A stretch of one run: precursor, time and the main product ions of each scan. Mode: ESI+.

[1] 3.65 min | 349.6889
m/z,intensidade
316.144,26
268.143,44
259.159,26
227.101,30
209.092,28
146.060,29
130.067,36
129.102,41
120.081,100
103.058,27

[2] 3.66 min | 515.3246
m/z,intensidade
230.082,39
227.180,39
226.120,63
201.124,51
199.181,100
187.111,39
181.053,52
180.100,42
172.071,48
129.103,42

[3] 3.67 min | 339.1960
m/z,intensidade
197.085,31
196.099,100
182.083,6
181.098,5
164.073,11
151.078,10
137.060,8
136.077,19
126.092,6

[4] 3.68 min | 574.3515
m/z,intensidade
288.025,15
287.022,50
285.023,36
243.136,23
215.142,57
197.132,11
158.009,19
157.015,16
156.013,100
108.046,12

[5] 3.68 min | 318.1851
m/z,intensidade
189.076,20
188.072,100
170.064,25
160.096,17
159.094,97
146.061,56
144.082,33
142.065,16
132.083,62
130.066,27

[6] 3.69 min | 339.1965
m/z,intensidade
197.084,33
196.099,100
182.083,8
181.099,9
164.073,10
163.088,8
151.078,10
137.085,7
136.077,26
126.093,9

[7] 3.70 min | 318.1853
m/z,intensidade
205.099,12
189.074,14
188.073,100
170.061,15
164.073,7
159.093,52
146.062,37
144.084,25
132.082,35
130.066,17

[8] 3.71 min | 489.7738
m/z,intensidade
237.125,25
230.080,59
229.119,24
201.126,34
200.142,38
186.127,32
183.114,24
159.114,22
129.103,63
120.083,100

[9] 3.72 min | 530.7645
m/z,intensidade
473.149,17
264.110,32
229.124,17
225.098,17
201.128,23
195.088,21
183.115,31
120.083,100
118.089,19
110.073,37

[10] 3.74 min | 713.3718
m/z,intensidade
713.378,69
711.327,31
463.223,79
298.144,51
251.152,65
224.160,28
223.156,100
213.127,29
182.081,47
136.076,33

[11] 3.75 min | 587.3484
m/z,intensidade
357.181,93
341.224,37
339.172,72
228.137,38
214.156,39
211.110,75
201.126,100
197.131,43
183.115,56
101.073,38

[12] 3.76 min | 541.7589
m/z,intensidade
538.234,48
308.176,35
238.122,24
212.105,35
209.106,100
203.142,17
192.078,26
181.109,17
132.101,21
110.073,34

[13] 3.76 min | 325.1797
m/z,intensidade
182.083,16
165.075,16
164.073,100
137.081,7
136.077,67
124.076,7

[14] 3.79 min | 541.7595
m/z,intensidade
540.208,46
539.268,42
308.171,37
307.183,42
257.093,100
187.066,38
181.110,47
164.074,37
156.081,37
129.103,37

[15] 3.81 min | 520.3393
m/z,intensidade
503.312,20
221.141,11
178.119,12
177.114,56
175.097,11
157.134,9
156.013,13
136.077,8
134.091,7
133.087,100

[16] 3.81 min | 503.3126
m/z,intensidade
229.122,21
201.125,68
177.113,50
173.129,20
159.094,34
147.111,19
136.077,33
134.093,23
133.087,100
129.102,24

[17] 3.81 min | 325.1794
m/z,intensidade
182.083,35
165.075,13
165.057,9
164.073,100
137.080,12
137.061,15
136.077,82
126.093,23
108.083,4

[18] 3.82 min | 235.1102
m/z,intensidade
217.099,46
202.071,19
191.081,100
189.103,20
173.071,49
161.108,29
147.093,65
145.075,31
118.068,39
91.056,23

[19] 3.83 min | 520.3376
m/z,intensidade
285.025,23
284.163,21
187.143,24
177.112,41
159.091,40
136.077,21
133.085,100
129.103,23
120.082,25
89.063,20

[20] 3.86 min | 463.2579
m/z,intensidade
446.229,39
420.212,66
293.150,43
248.129,100
231.105,60
202.124,66
136.076,56
130.086,37
129.104,33
120.081,73

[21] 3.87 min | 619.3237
m/z,intensidade
617.242,49
540.002,100
477.990,49
361.134,47
217.081,70
215.141,64
173.133,60
156.100,47
129.101,57
116.071,47

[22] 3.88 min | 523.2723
m/z,intensidade
355.180,40
245.076,31
237.125,39
229.118,40
217.084,37
186.124,38
183.114,43
170.061,100
159.092,80
129.103,40

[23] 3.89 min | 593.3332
m/z,intensidade
341.219,28
270.183,100
263.143,26
253.119,48
242.150,41
235.109,35
213.161,42
201.122,24
185.166,46
120.080,70

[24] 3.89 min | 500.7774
m/z,intensidade
416.265,26
345.229,25
271.177,23
244.091,62
215.138,26
211.107,27
201.125,100
187.071,44
183.113,35
157.135,22

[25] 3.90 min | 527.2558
m/z,intensidade
525.294,100
322.185,24
263.141,34
237.123,65
209.104,45
187.107,60
169.094,16
129.103,17
120.083,43
116.070,14

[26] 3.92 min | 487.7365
m/z,intensidade
485.208,18
384.185,20
350.216,23
329.118,20
251.151,27
201.121,26
187.107,22
166.061,20
120.081,100
110.071,51

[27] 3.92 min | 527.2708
m/z,intensidade
525.291,29
322.189,46
298.141,18
209.104,82
192.077,23
188.111,18
187.108,100
181.109,20
169.098,16
120.081,21

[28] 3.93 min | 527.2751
m/z,intensidade
525.292,18
322.189,49
298.141,16
209.104,73
192.078,16
187.109,100
181.108,16
166.061,11
141.101,11
120.082,31

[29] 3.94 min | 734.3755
m/z,intensidade
449.207,10
387.223,9
348.155,15
287.181,12
286.177,100
201.088,24
173.091,20
169.097,37
141.102,13
120.082,19

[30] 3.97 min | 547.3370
m/z,intensidade
215.141,26
201.121,27
178.123,24
177.111,65
148.060,21
141.102,21
139.043,24
133.086,100
129.101,29
110.070,33

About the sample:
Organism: Homo sapiens
Mass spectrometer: maXis
Study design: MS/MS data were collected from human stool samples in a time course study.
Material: stool
Method: maXis instrument, MS/MS
Title: Human Stool Study from Human Stool
